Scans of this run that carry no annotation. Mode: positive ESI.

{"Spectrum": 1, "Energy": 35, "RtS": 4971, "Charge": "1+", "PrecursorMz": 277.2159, "m_z": [149.1138, 135.0405, 259.1862, 241.1844, 163.1276, 221.2151, 195.1091, 235.2072, 120.9888, 231.1180, 181.1141, 207.1641, 185.1444, 161.0790, 213.1484, 177.0828, 175.1146, 159.1110, 193.0938, 132.9914, 217.1612, 167.0682, 146.9948, 107.0593, 188.9930, 94.9135, 92.9979, 209.1302, 173.0572, 203.1653, 199.1732, 104.9486, 152.9132, 171.0977, 119.0821, 122.8437], "RelativeIntensity": [100, 96, 96, 62, 48, 43, 42, 39, 38, 25, 21, 21, 19, 17, 17, 17, 16, 15, 12, 11, 11, 11, 10, 10, 10, 10, 10, 9, 9, 8, 7, 6, 6, 5, 5, 5]}

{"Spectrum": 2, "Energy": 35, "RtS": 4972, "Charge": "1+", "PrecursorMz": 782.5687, "m_z": [737.0221, 738.7086, 735.7325, 262.2569, 544.5337, 500.3436, 526.4855, 739.5714, 437.0712, 577.3528, 764.0629, 720.6257, 518.5326, 714.6238, 597.7562, 504.7102, 496.6894, 420.8525, 664.5012, 592.5983, 515.3594, 740.9673, 522.5017, 305.3452, 421.8824, 503.2798, 750.2317], "RelativeIntensity": [100, 70, 68, 64, 53, 50, 39, 33, 27, 26, 22, 20, 19, 19, 17, 16, 14, 13, 11, 10, 10, 9, 9, 8, 8, 6, 5]}

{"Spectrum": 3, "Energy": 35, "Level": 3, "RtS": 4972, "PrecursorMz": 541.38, "m_z": [379.1271], "RelativeIntensity": [100]}

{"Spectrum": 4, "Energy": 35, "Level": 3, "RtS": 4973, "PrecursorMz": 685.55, "m_z": [626.8126, 502.7229, 582.4620, 464.8396, 240.1703, 287.2419, 444.2714, 278.3176, 667.3042], "RelativeIntensity": [100, 18, 14, 13, 11, 8, 8, 8, 5]}

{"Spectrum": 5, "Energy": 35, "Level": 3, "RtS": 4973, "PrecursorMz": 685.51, "m_z": [626.1937], "RelativeIntensity": [100]}

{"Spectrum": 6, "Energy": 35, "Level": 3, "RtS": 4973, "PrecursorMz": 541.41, "m_z": [523.5633, 185.0024], "RelativeIntensity": [100, 84]}

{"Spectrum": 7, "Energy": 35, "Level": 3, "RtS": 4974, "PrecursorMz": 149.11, "m_z": [121.0021, 92.9755, 107.0233, 80.9960, 94.9516, 67.0486, 131.2097], "RelativeIntensity": [100, 40, 28, 19, 8, 7, 3]}

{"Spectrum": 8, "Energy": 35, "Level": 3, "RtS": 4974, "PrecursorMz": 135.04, "m_z": [106.9443, 92.9993, 78.9585, 66.8565], "RelativeIntensity": [100, 54, 10, 3]}

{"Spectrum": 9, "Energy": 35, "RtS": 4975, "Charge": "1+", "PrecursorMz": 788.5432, "m_z": [603.4979], "RelativeIntensity": [100]}

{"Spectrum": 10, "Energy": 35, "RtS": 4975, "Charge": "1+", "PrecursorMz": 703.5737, "m_z": [685.4288, 542.4572, 541.4091, 686.3996, 543.4295, 647.2145, 520.7983, 626.9025, 518.5397, 627.8767, 687.1076, 563.5907, 347.2595, 645.4344], "RelativeIntensity": [100, 94, 65, 39, 12, 6, 5, 4, 4, 3, 3, 3, 2, 2]}

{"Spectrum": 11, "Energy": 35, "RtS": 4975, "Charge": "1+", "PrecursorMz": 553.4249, "m_z": [535.4512, 517.4655, 499.4220, 447.4506, 483.4647, 369.3614, 383.3947, 411.3542, 435.3787, 461.2284, 355.2588, 419.4549, 524.5718, 507.5045, 351.4035, 405.4970, 485.4893, 337.2776, 511.3633, 433.1818, 365.3644, 241.2167, 525.7147, 357.3655, 465.4575, 417.3502, 471.3926, 449.4708, 349.4182, 536.5109, 251.2415, 431.5253, 327.1154, 353.3204], "RelativeIntensity": [100, 80, 11, 8, 8, 8, 6, 4, 4, 4, 3, 3, 3, 3, 3, 3, 3, 3, 3, 3, 3, 3, 2, 2, 2, 2, 2, 2, 2, 2, 2, 2, 2, 2]}

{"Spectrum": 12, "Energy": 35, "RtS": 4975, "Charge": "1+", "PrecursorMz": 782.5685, "m_z": [500.1833, 504.4537, 647.8292, 619.4428, 496.2672, 723.6846, 537.2030, 627.2231, 696.1899, 718.6384, 591.4737, 604.6765, 522.2546, 498.5305, 518.4816, 497.5849, 645.5610, 362.4353, 451.0826, 262.1297, 726.3758, 371.2817, 707.6289, 764.0896, 733.6519, 625.8460, 445.3599, 627.8674, 520.5475, 765.2823, 418.2994, 677.8027], "RelativeIntensity": [100, 64, 62, 50, 36, 36, 34, 32, 29, 27, 27, 25, 25, 24, 23, 23, 21, 21, 20, 19, 19, 17, 15, 13, 11, 11, 10, 9, 8, 8, 8, 8]}

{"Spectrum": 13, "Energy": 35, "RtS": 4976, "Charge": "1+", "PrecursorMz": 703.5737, "m_z": [686.4145, 543.5270, 542.4745, 626.5067, 605.5416, 544.5640, 564.6534, 627.6337, 495.3244, 423.2847], "RelativeIntensity": [100, 54, 45, 37, 33, 28, 21, 19, 8, 7]}

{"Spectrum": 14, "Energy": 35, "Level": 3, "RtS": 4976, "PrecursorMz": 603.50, "m_z": [265.2426, 263.1953, 321.2429, 547.6708, 319.0953, 193.1367, 227.2051, 245.2003, 255.2849, 399.3153, 217.2556, 247.0582, 529.3345, 417.3923, 223.2522, 317.7444, 249.1617, 205.0138, 277.3216, 325.4808, 201.2715, 323.0784, 421.2416, 301.4103], "RelativeIntensity": [100, 33, 27, 17, 16, 15, 14, 13, 10, 9, 9, 9, 9, 8, 7, 6, 6, 5, 5, 4, 4, 3, 3, 3]}

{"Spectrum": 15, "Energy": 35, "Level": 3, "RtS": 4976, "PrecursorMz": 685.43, "m_z": [626.3295, 502.7732, 308.4059, 264.0920], "RelativeIntensity": [100, 76, 29, 3]}

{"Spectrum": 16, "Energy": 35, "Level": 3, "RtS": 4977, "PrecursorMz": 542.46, "m_z": [455.0455], "RelativeIntensity": [100]}

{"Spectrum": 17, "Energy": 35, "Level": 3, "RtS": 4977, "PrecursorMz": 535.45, "m_z": [517.5240, 499.6238, 507.6011, 381.4608, 447.1241, 403.4619, 461.4774, 423.3277, 335.2974, 393.4470, 493.7365, 417.3001, 349.2369, 395.4099, 379.3671, 375.5661, 405.4047, 479.4589], "RelativeIntensity": [100, 13, 5, 5, 4, 4, 4, 4, 3, 3, 3, 3, 3, 2, 2, 2, 2, 2]}

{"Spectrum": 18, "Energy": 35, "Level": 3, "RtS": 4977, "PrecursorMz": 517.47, "m_z": [499.5461, 377.3702, 391.4568, 403.3680, 419.3628, 447.5677, 405.3190, 475.8228, 489.4951, 345.4818, 457.6771, 305.2241, 375.4286, 319.2999, 363.4394, 347.2637, 373.4262, 333.1437, 461.6631, 415.2906, 401.5770, 339.5656, 223.0806, 433.4377, 389.4004, 263.1720, 361.5775, 195.1638, 481.4597, 404.6688, 379.2919, 449.5073, 291.2103, 471.3790, 278.9780, 317.4216], "RelativeIntensity": [100, 22, 16, 14, 12, 10, 10, 9, 8, 7, 7, 7, 7, 7, 5, 5, 5, 5, 4, 4, 4, 4, 4, 4, 4, 3, 3, 3, 3, 3, 3, 3, 3, 3, 3, 3]}

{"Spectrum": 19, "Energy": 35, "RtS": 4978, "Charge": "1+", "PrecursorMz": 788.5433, "m_z": [603.5107], "RelativeIntensity": [100]}

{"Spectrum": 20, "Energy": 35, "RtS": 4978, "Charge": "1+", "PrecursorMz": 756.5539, "m_z": [614.0626, 502.5255, 496.3289, 494.5785, 575.4542, 634.2692, 571.4524, 615.1209, 478.3151, 573.5994, 520.4405, 615.7436], "RelativeIntensity": [100, 80, 52, 46, 44, 44, 42, 24, 23, 18, 17, 12]}

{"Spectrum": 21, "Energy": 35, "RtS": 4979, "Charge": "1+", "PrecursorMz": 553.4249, "m_z": [535.4396, 517.4923, 483.4536, 499.5775, 369.2986, 447.4111, 383.4396, 397.4454, 355.2485, 411.4933, 429.4346, 461.4968, 393.4515, 379.2970, 433.4623, 419.4786, 365.3011, 305.1786, 469.5309, 303.3677, 351.4143, 497.5452, 511.4731, 377.4378, 421.4398, 475.4798, 403.4390, 489.5063, 485.4766, 323.3975, 315.2247, 407.2249, 405.3954, 443.3470, 363.2946, 339.2682], "RelativeIntensity": [100, 83, 11, 11, 10, 9, 8, 7, 5, 4, 4, 4, 4, 4, 4, 3, 3, 3, 3, 3, 3, 3, 3, 3, 3, 3, 3, 2, 2, 2, 2, 2, 2, 2, 2, 2]}

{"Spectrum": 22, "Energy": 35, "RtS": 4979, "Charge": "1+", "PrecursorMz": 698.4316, "m_z": [357.2794, 339.2702, 680.5800, 519.0466, 501.5067, 679.8651, 368.8092, 639.2858, 518.0895, 562.3773, 500.8790, 662.2208, 663.2700, 358.3386, 325.0757, 606.4468, 638.2025, 379.3080, 469.4762, 366.9927, 265.0791, 646.6897, 537.9743], "RelativeIntensity": [100, 40, 40, 39, 29, 18, 14, 12, 12, 11, 11, 9, 8, 7, 6, 5, 4, 4, 4, 4, 3, 2, 2]}

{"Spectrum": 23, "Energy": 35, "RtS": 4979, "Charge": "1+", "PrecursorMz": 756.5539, "m_z": [460.3353, 477.4910, 500.3635, 727.0641, 574.7061, 561.5693], "RelativeIntensity": [100, 48, 46, 36, 18, 16]}

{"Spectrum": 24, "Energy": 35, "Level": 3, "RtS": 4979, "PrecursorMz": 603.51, "m_z": [265.1790, 319.3135, 263.2859, 529.6588, 247.4687, 321.3873, 245.2577, 559.4518, 237.2338, 273.2777, 199.0956, 341.6962, 194.9365, 279.3186, 267.1679, 205.1799, 429.6302, 266.5495, 547.6140, 369.2286, 189.0445, 335.7048, 186.9145, 545.9799, 185.2612, 323.4381, 173.1277, 171.4012, 174.7794, 285.3203, 489.6207, 216.9240, 192.6765], "RelativeIntensity": [100, 43, 38, 25, 23, 21, 19, 18, 15, 11, 11, 10, 10, 8, 8, 7, 6, 6, 5, 5, 4, 4, 4, 4, 4, 3, 3, 3, 3, 3, 3, 2, 2]}

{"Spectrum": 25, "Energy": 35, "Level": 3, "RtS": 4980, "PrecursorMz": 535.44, "m_z": [517.5637, 499.4517, 393.4388, 447.5132, 419.4374, 409.2866, 391.5333], "RelativeIntensity": [100, 10, 5, 3, 3, 3, 3]}

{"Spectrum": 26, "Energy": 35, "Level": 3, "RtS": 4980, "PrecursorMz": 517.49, "m_z": [499.5388, 391.5215, 447.7424, 333.3453, 373.2972, 375.4843, 399.4658, 429.0874, 223.1852, 165.0543, 377.3327, 417.3785, 387.5377, 419.6066, 349.2542, 347.5464, 431.5435, 461.3882, 365.3619, 421.3759, 446.2019, 407.7099, 249.1113, 265.1541, 305.4578, 167.2230, 195.1781, 361.5234, 457.5681, 237.2485, 405.0364, 303.4901, 393.5251, 409.3964], "RelativeIntensity": [100, 19, 14, 13, 12, 12, 11, 11, 10, 10, 9, 9, 8, 8, 8, 8, 7, 6, 6, 6, 5, 5, 5, 5, 4, 4, 4, 4, 3, 3, 3, 3, 2, 2]}

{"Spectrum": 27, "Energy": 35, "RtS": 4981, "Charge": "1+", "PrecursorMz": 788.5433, "m_z": [603.5089], "RelativeIntensity": [100]}

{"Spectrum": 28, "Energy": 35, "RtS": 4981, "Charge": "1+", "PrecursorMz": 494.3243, "m_z": [476.4249, 183.9890], "RelativeIntensity": [100, 22]}

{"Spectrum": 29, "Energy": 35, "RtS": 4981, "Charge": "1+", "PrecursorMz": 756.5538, "m_z": [500.4752, 614.6166, 475.2419, 507.4927, 721.5665, 650.7844, 478.4254, 613.6057, 496.9037, 720.7589, 594.4645, 669.4261, 694.7886, 562.1367, 476.7271, 699.6483, 484.2069, 697.3953, 711.6277, 415.4766, 603.7894, 719.4583, 496.2598, 720.1368, 685.2360, 692.6010, 326.7121], "RelativeIntensity": [100, 92, 76, 46, 34, 32, 30, 27, 26, 24, 23, 22, 21, 18, 18, 17, 16, 16, 16, 13, 12, 11, 8, 8, 8, 7, 5]}

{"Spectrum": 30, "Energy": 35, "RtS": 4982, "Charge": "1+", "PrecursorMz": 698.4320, "m_z": [357.0992, 339.1457, 680.6525, 518.7019, 663.1431, 679.7454, 501.0831, 639.2452, 577.8376, 283.3268, 666.3964, 339.8168, 518.0997, 355.1768, 573.4680, 465.8594, 515.3882, 317.2719, 566.8458, 321.1390, 596.5369, 265.2809], "RelativeIntensity": [100, 31, 19, 14, 13, 7, 5, 5, 4, 4, 4, 4, 3, 3, 3, 3, 3, 3, 3, 2, 2, 2]}

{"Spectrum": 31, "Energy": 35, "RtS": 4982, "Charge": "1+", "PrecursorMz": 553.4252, "m_z": [535.4214, 517.4292, 499.4557, 447.4698, 383.2836, 483.3789, 341.1395, 355.4367, 461.2901, 433.3192, 417.2763, 419.4566, 457.5120, 484.3645, 431.4217, 437.4272, 479.4750, 511.3730, 544.0139, 393.4129, 371.3801, 524.5579, 518.4791, 471.2971, 339.3727, 409.4553, 235.2338, 415.4512, 497.4499, 337.3303, 475.7941, 227.1278], "RelativeIntensity": [100, 91, 17, 13, 10, 9, 5, 4, 4, 4, 3, 3, 3, 3, 3, 3, 3, 3, 3, 3, 3, 3, 2, 2, 2, 2, 2, 2, 2, 2, 2, 2]}

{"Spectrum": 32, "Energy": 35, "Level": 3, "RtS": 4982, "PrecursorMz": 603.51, "m_z": [319.4941, 249.3669, 245.2622, 199.3519, 263.2816, 527.5528, 529.3597, 203.4453, 265.3147, 191.1881, 189.3969, 283.3027, 285.4871, 177.1796, 192.9329, 363.5497, 321.3820, 267.0822], "RelativeIntensity": [100, 39, 36, 33, 29, 28, 27, 25, 24, 19, 14, 14, 12, 11, 11, 8, 8, 7]}

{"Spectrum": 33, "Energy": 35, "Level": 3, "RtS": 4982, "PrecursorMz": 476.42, "m_z": [417.3304, 281.3078, 163.0983, 180.9523], "RelativeIntensity": [100, 4, 3, 2]}

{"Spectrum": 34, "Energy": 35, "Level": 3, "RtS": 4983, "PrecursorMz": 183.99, "m_z": [86.0150, 124.9750, 59.8286, 165.9953, 103.9114], "RelativeIntensity": [100, 41, 13, 10, 2]}

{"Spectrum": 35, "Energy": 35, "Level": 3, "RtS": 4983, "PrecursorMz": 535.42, "m_z": [517.5349, 499.6017, 447.4014, 479.4290, 429.0748, 349.1588, 305.5472, 489.3729, 393.5161], "RelativeIntensity": [100, 18, 4, 3, 2, 2, 2, 2, 2]}

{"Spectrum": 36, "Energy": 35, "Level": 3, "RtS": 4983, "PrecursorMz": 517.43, "m_z": [499.5872, 363.2701, 353.4057, 289.6218, 447.3332, 407.5419, 305.4820, 317.2791, 433.4461, 361.5469, 373.5051, 475.4798, 279.2318, 403.5540, 401.1259, 347.1797, 461.4109, 419.2181, 393.6439, 277.1936, 319.1570, 471.3911, 387.3265, 489.8283, 249.0528, 235.3032, 385.3608, 345.3068, 181.2503, 379.4909, 443.6528, 405.0809, 265.2668, 391.6360, 449.8843, 349.4264], "RelativeIntensity": [100, 19, 18, 18, 16, 16, 15, 12, 12, 12, 12, 12, 11, 11, 9, 9, 9, 8, 8, 7, 7, 6, 6, 6, 6, 5, 5, 4, 4, 4, 4, 4, 4, 4, 3, 3]}

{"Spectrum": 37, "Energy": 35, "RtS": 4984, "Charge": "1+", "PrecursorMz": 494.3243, "m_z": [476.4031, 184.0323], "RelativeIntensity": [100, 20]}

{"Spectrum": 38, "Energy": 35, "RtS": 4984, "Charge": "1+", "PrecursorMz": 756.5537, "m_z": [496.3314, 478.4234, 614.4755, 518.4362, 738.5278, 720.3331, 627.6039, 452.2618, 615.2792, 639.7238, 350.2884, 680.2189, 747.1324, 415.4870, 606.4189, 603.7869, 594.7806, 459.5312, 586.4910, 491.1509, 643.7094, 544.4673, 469.3389, 412.3856, 332.1168, 487.5388], "RelativeIntensity": [100, 85, 78, 59, 58, 39, 28, 28, 28, 27, 22, 19, 17, 16, 14, 14, 14, 13, 13, 12, 11, 10, 10, 10, 6, 6]}

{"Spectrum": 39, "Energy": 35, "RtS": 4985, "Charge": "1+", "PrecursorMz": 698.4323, "m_z": [357.2178, 518.6253, 680.8986, 663.3450, 356.4144, 519.3015, 471.7734, 265.1181, 662.4067, 494.4370, 501.4351, 679.1758, 520.5452, 482.5483, 513.7142, 247.3080, 476.4465, 505.5436, 638.3256, 537.5042, 412.4699, 313.8000, 381.1349, 627.6218, 496.3034, 321.1099], "RelativeIntensity": [100, 49, 19, 12, 11, 9, 8, 6, 4, 4, 4, 4, 4, 3, 3, 3, 3, 3, 3, 2, 2, 2, 2, 2, 2, 2]}

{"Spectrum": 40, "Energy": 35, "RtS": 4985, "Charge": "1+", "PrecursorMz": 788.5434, "m_z": [604.6025, 603.5490], "RelativeIntensity": [100, 38]}

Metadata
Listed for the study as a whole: food metagenome, blank sample
MS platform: LTQ-FT (Thermo Fisher Scientific)
This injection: food: Bread; organism: food metagenome
Title: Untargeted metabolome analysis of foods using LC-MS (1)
